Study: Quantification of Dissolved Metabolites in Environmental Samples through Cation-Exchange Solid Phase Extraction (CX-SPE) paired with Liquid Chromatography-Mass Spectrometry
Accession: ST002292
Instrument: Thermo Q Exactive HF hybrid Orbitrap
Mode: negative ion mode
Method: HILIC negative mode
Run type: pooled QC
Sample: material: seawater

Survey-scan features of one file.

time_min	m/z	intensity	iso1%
8.28	228.070	3.8e4	-
8.30	210.932	1.6e5	-
8.30	116.934	1.2e5	-
8.30	257.940	5.6e4	-
8.30	292.892	3.7e4	-
8.30	377.984	3.6e4	-
8.32	201.113	8.3e4	-
8.32	174.962	4.5e4	-
8.32	209.934	4.1e4	-
8.32	170.082	3.8e4	-
8.32	215.010	3.6e4	-
8.33	79.956	2.6e5	-
8.33	138.022	2.4e5	-
8.33	122.035	1.9e5	-
8.33	190.002	6.7e4	-
8.33	61.027	6.1e4	-
8.33	212.132	5.9e4	-
8.33	158.046	5.3e4	-
8.33	101.035	4.0e4	-
8.33	109.051	3.3e4	-
8.35	92.050	9.3e4	-
8.35	189.983	7.3e4	-
8.36	117.091	3.6e4	-
8.39	233.155	4.5e4	-
8.39	146.082	3.6e4	-
8.41	61.017	1.8e5	-
8.41	292.005	1.3e5	-
8.41	165.894	9.1e4	-
8.41	288.059	6.1e4	-
8.41	267.963	5.4e4	-
8.41	178.815	4.9e4	-
8.41	269.104	4.0e4	-
8.42	222.765	9.0e4	-
8.42	224.763	8.0e4	-
8.42	257.734	6.4e4	-
8.42	410.837	5.7e4	-
8.42	212.878	5.2e4	-
8.42	211.276	5.1e4	-
8.42	269.961	4.7e4	-
8.42	165.500	3.8e4	-
8.42	95.220	3.8e4	-
8.44	65.997	2.0e5	-
8.44	124.051	1.9e5	-
8.44	146.035	8.3e4	-
8.44	104.024	5.3e4	-
8.44	107.037	5.1e4	-
8.44	312.852	4.9e4	-
8.44	218.896	4.7e4	-
8.44	314.849	3.5e4	-
8.46	303.682	1.4e5	-
8.46	178.844	9.6e4	-
8.46	305.680	8.2e4	-
8.46	303.887	7.8e4	-
8.46	227.143	4.6e4	-
8.46	171.847	4.1e4	-
8.46	158.035	4.0e4	-
8.46	299.686	3.8e4	-
8.46	463.128	3.7e4	-
8.46	215.010	3.7e4	-
8.47	180.827	1.7e5	-
8.47	184.823	1.6e5	-
8.47	290.007	1.5e5	-
8.47	301.684	1.2e5	-
8.47	169.849	1.2e5	-
8.47	255.882	1.1e5	-
8.47	253.884	1.1e5	-
8.47	256.879	8.1e4	-
8.47	180.842	7.7e4	-
8.47	259.732	5.6e4	-
8.47	212.019	5.2e4	-
8.47	94.962	4.8e4	-
8.47	408.840	4.5e4	-
8.47	84.027	4.5e4	-
8.49	167.851	9.6e4	-
8.49	61.998	6.9e4	-
8.49	220.767	5.1e4	-
8.49	138.875	5.1e4	-
8.50	122.035	2.5e5	-
8.50	90.009	1.9e5	-
8.50	108.019	1.9e5	-
8.50	93.008	1.5e5	-
8.50	116.024	1.3e5	-
8.50	172.062	1.2e5	-
8.50	173.083	1.2e5	-
8.50	162.078	1.1e5	-
8.50	69.008	1.1e5	-
8.50	161.083	9.7e4	-
8.50	216.089	8.9e4	-
8.50	302.008	8.9e4	-
8.50	202.073	8.8e4	-
8.50	134.072	8.5e4	-
8.50	135.067	8.2e4	-
8.50	174.078	7.6e4	-
8.50	156.056	7.5e4	-
8.50	160.062	6.8e4	-
8.50	94.004	6.5e4	-
8.50	158.047	6.4e4	-
8.50	204.089	6.3e4	-
8.50	123.067	6.0e4	-
8.50	239.106	5.6e4	-
8.50	92.032	5.5e4	-
8.50	146.055	5.3e4	-
8.50	334.857	5.0e4	-
8.50	148.062	4.9e4	-
8.50	115.029	4.8e4	-
8.50	137.046	4.7e4	-
8.50	200.057	4.4e4	-
8.50	159.030	4.3e4	-
8.50	61.011	3.4e4	-
8.52	149.046	1.4e5	-
8.52	160.051	1.0e5	-
8.52	121.040	9.7e4	-
8.52	89.014	9.7e4	-
8.52	133.040	9.7e4	-
8.52	185.083	9.2e4	-
8.52	301.889	8.6e4	-
8.52	119.061	8.3e4	-
8.52	158.072	5.7e4	-
8.52	151.062	4.6e4	-
8.52	211.074	3.6e4	-
8.52	136.877	3.6e4	-
8.52	242.105	3.3e4	-
8.53	242.079	1.2e5	-
8.53	116.071	1.0e5	-
8.53	300.009	9.3e4	-
8.53	94.996	5.0e4	-
8.53	537.214	3.5e4	-
8.55	167.053	1.7e5	-
8.55	163.896	8.7e4	-
8.55	157.012	3.6e4	-
8.56	124.121	5.8e4	-
8.56	152.035	3.8e4	-
8.56	223.074	3.7e4	-
8.56	265.149	3.4e4	-
8.58	96.984	2.1e5	-
8.60	79.956	2.3e5	-
8.60	122.035	1.1e5	-
8.60	102.055	9.8e4	-
8.60	108.045	3.9e4	-
8.61	134.046	3.5e4	-
8.66	118.050	4.9e4	-
8.67	76.987	7.2e4	-
8.67	76.003	5.9e4	-
8.67	234.042	4.0e4	-
8.69	194.940	7.3e4	-
8.69	61.004	3.8e4	-
8.71	151.025	5.4e4	-
8.71	107.037	4.0e4	-
8.71	228.070	3.9e4	-
8.72	152.002	1.8e5	-
8.74	226.010	3.9e4	-
8.74	94.997	3.6e4	-
8.74	167.002	3.4e4	-
8.75	150.042	9.5e4	-
8.75	153.039	8.2e4	-
8.75	162.960	8.2e4	-
8.75	188.939	8.0e4	-
8.75	204.089	6.1e4	-
8.75	140.046	5.2e4	-
8.75	156.997	4.5e4	-
8.77	122.035	1.8e5	-
8.77	200.986	7.3e4	-
8.78	146.965	1.0e5	-
8.78	183.992	4.4e4	-
8.78	150.022	4.4e4	-
8.80	227.093	9.7e4	-
8.80	310.903	5.3e4	-
8.80	94.963	4.7e4	-
8.80	196.054	4.5e4	-
8.81	167.053	1.5e5	-
8.81	208.043	3.9e4	-
8.81	395.091	3.3e4	-
8.83	151.062	4.8e4	-
8.83	137.046	4.5e4	-
8.85	61.001	2.4e5	-
8.85	152.020	5.8e4	-
8.85	230.105	3.6e4	-
8.86	293.115	1.3e5	-
8.86	125.899	8.9e4	-
8.86	116.034	7.0e4	-
8.94	167.053	1.3e5	-
8.94	105.018	6.0e4	-
8.95	172.992	3.8e4	-
8.97	227.146	4.3e4	-
8.99	167.053	1.3e5	-
8.99	133.014	3.6e4	-
9.00	122.035	2.1e5	-
9.00	61.116	1.4e5	-
9.00	183.067	1.0e5	-
9.00	84.019	9.7e4	-
9.00	159.968	8.4e4	-
9.00	174.078	7.3e4	-
9.00	108.039	7.1e4	-
9.00	237.090	5.9e4	-
9.00	107.037	5.6e4	-
9.00	104.024	5.4e4	-
9.00	217.108	4.5e4	-
9.00	243.100	4.1e4	-
9.00	178.062	4.1e4	-
9.00	95.060	3.9e4	-
9.00	255.100	3.8e4	-
9.00	117.045	3.7e4	-
9.02	66.009	1.4e5	-
9.02	222.964	5.6e4	-
9.02	349.075	5.2e4	-
9.02	212.132	4.9e4	-
9.02	311.953	4.9e4	-
9.02	138.986	4.7e4	-
9.02	389.930	4.4e4	-
9.02	61.008	4.0e4	-
9.05	61.002	1.8e5	-
9.05	257.240	4.5e4	-
9.05	136.936	4.4e4	-
9.05	228.070	3.4e4	-
9.06	155.946	1.4e5	-
9.10	123.970	4.6e4	-
9.11	180.066	1.3e5	-
9.13	167.053	1.3e5	-
9.13	312.012	1.1e5	-
9.13	228.932	5.5e4	-
9.13	313.932	5.0e4	-
9.13	292.892	4.7e4	-
9.13	196.054	3.9e4	-
9.13	377.984	3.4e4	-
9.14	174.954	2.3e5	-
9.14	122.967	2.0e5	-
9.14	127.076	6.5e4	-
9.14	139.975	4.1e4	-
9.14	170.082	3.3e4	-
9.19	132.029	8.1e4	-
9.19	233.155	3.8e4	-
9.21	156.944	8.9e4	-
9.21	176.997	6.1e4	-
9.22	166.957	7.7e4	-
9.24	123.901	2.1e5	-
9.24	125.899	9.5e4	-
9.24	225.077	3.3e4	-
9.25	167.053	1.2e5	-
9.25	61.004	4.5e4	-
9.27	76.003	8.4e4	-
9.27	79.029	6.1e4	-
9.27	151.051	5.2e4	-
9.27	94.040	4.2e4	-
9.27	212.134	3.8e4	-
9.27	126.030	3.7e4	-
9.27	154.062	3.4e4	-
9.28	61.017	1.4e5	-
9.28	93.020	3.3e4	-
9.30	187.109	2.7e5	-
9.30	210.060	1.5e5	-
9.30	114.055	8.9e4	-
9.30	122.024	3.5e4	-
9.30	228.070	3.4e4	-
9.30	158.126	3.4e4	-
9.31	115.003	7.3e4	-
9.31	127.896	3.9e4	-
9.33	187.097	2.6e5	-
9.33	113.060	4.8e4	-
9.33	290.907	4.3e4	-
9.33	117.091	4.2e4	-
9.35	93.044	6.6e4	-
9.35	158.035	3.6e4	-
9.38	224.013	2.6e5	-
9.38	226.010	9.5e4	-
9.38	191.019	8.1e4	-
9.38	170.833	6.4e4	-
9.39	257.940	1.4e5	-
9.39	256.060	1.1e5	-
9.39	306.014	6.9e4	-
9.39	137.891	5.8e4	-
9.39	348.870	5.2e4	-
9.39	258.057	5.0e4	-
9.39	259.937	4.4e4	-
9.39	152.883	4.0e4	-
9.39	250.050	3.9e4	-
9.39	361.976	3.8e4	-
9.41	124.051	1.9e5	-
9.41	184.061	1.6e5	-
9.41	304.016	1.2e5	-
9.41	136.862	1.1e5	-
9.41	96.008	1.0e5	-
9.41	336.899	1.0e5	34
9.41	128.998	9.6e4	-
9.41	215.056	9.1e4	-
9.41	173.829	8.9e4	-
9.41	164.038	7.5e4	-
9.41	329.125	7.3e4	-
9.41	132.029	7.3e4	-
9.41	132.899	7.3e4	-
9.41	177.981	7.3e4	-
9.41	107.037	5.8e4	-
9.41	168.836	5.6e4	-
9.41	199.062	5.3e4	-
9.41	172.830	4.7e4	-
9.41	310.130	4.5e4	-
9.41	455.098	4.2e4	-
9.41	258.922	4.1e4	-
9.41	244.120	3.8e4	-
9.41	147.056	3.5e4	-
9.41	117.055	3.3e4	-
9.42	134.864	2.5e5	-
9.42	171.831	2.5e5	-
9.42	135.894	1.5e5	-
9.42	70.945	1.2e5	-
9.42	212.929	1.2e5	-
9.42	223.029	9.9e4	-
9.42	312.909	9.3e4	-
9.42	225.026	9.3e4	-
9.42	76.958	9.0e4	-
9.42	417.181	8.6e4	-
9.42	112.998	8.3e4	-
9.42	199.098	6.8e4	-
9.42	330.920	6.3e4	-
9.42	314.906	5.7e4	-
9.42	195.811	5.4e4	-
9.42	197.808	5.0e4	-
9.42	150.886	4.8e4	-
9.42	241.011	4.4e4	-
9.42	205.073	4.3e4	-
9.42	123.067	3.4e4	-
9.44	74.961	2.0e5	-
9.44	72.942	1.0e5	-
9.44	130.956	1.0e5	-
9.44	130.995	6.8e4	-
9.44	243.088	6.2e4	-
9.44	215.093	5.7e4	-
9.44	229.072	5.4e4	-
9.44	97.977	4.5e4	-
9.44	149.060	3.7e4	-
9.44	139.014	3.3e4	-
9.46	282.085	1.0e5	-
9.46	110.975	9.1e4	-
9.49	287.912	1.7e5	-
9.49	114.935	1.6e5	-
9.49	167.053	1.3e5	-
9.49	268.902	1.1e5	-
9.49	364.890	1.0e5	-
9.49	289.909	6.3e4	-
9.49	212.133	5.0e4	-
9.49	366.887	4.6e4	-
9.49	270.899	4.1e4	-
9.49	82.960	3.7e4	-
9.50	264.006	3.9e4	-
9.53	61.036	7.0e4	-
9.53	117.091	4.3e4	-
9.53	378.146	3.9e4	-
9.53	122.024	3.6e4	-
9.56	133.014	3.9e4	-
9.58	114.935	1.8e5	-
9.60	167.053	1.2e5	-
9.60	143.034	1.1e5	-
9.60	355.099	1.0e5	-
9.60	109.051	5.8e4	-
9.60	211.276	4.8e4	-
9.60	227.151	4.5e4	-
9.60	297.154	4.4e4	-
9.60	250.145	3.3e4	-
9.61	179.035	1.3e5	-
9.63	135.044	7.5e4	-
9.63	461.063	4.0e4	-
9.63	176.046	3.5e4	-
9.64	123.901	2.2e5	-
9.64	61.017	1.5e5	-
9.64	61.036	5.1e4	-
9.64	94.963	4.4e4	-
9.64	234.042	3.8e4	-
9.66	258.922	3.9e4	-
9.66	145.983	3.5e4	-
9.67	137.046	5.2e4	-
9.67	182.047	4.8e4	-
9.67	156.066	4.3e4	-
9.67	158.035	4.1e4	-
9.67	157.012	4.1e4	-
9.67	229.084	3.7e4	-
9.67	172.992	3.6e4	-
9.69	142.040	6.0e4	-
9.69	155.035	3.8e4	-
9.71	207.050	4.8e4	-
9.71	119.034	4.2e4	-
9.72	229.063	4.4e4	-
9.72	93.045	3.9e4	-
9.72	227.105	3.5e4	-
9.72	180.078	3.5e4	-
9.72	121.059	3.3e4	-
9.75	208.043	4.1e4	-
9.75	94.040	4.0e4	-
9.77	221.155	4.0e4	-
9.78	337.907	1.3e5	-
9.78	61.998	6.7e4	-
9.78	383.115	5.1e4	-
9.78	94.997	4.1e4	-
9.80	228.070	3.9e4	-
9.80	99.925	3.3e4	-
9.80	142.070	3.3e4	-
9.81	219.088	4.4e4	-
9.83	114.935	1.7e5	-
9.83	118.014	5.5e4	-
9.83	61.027	4.7e4	-
9.86	79.956	1.8e5	-
9.86	84.044	3.4e4	-
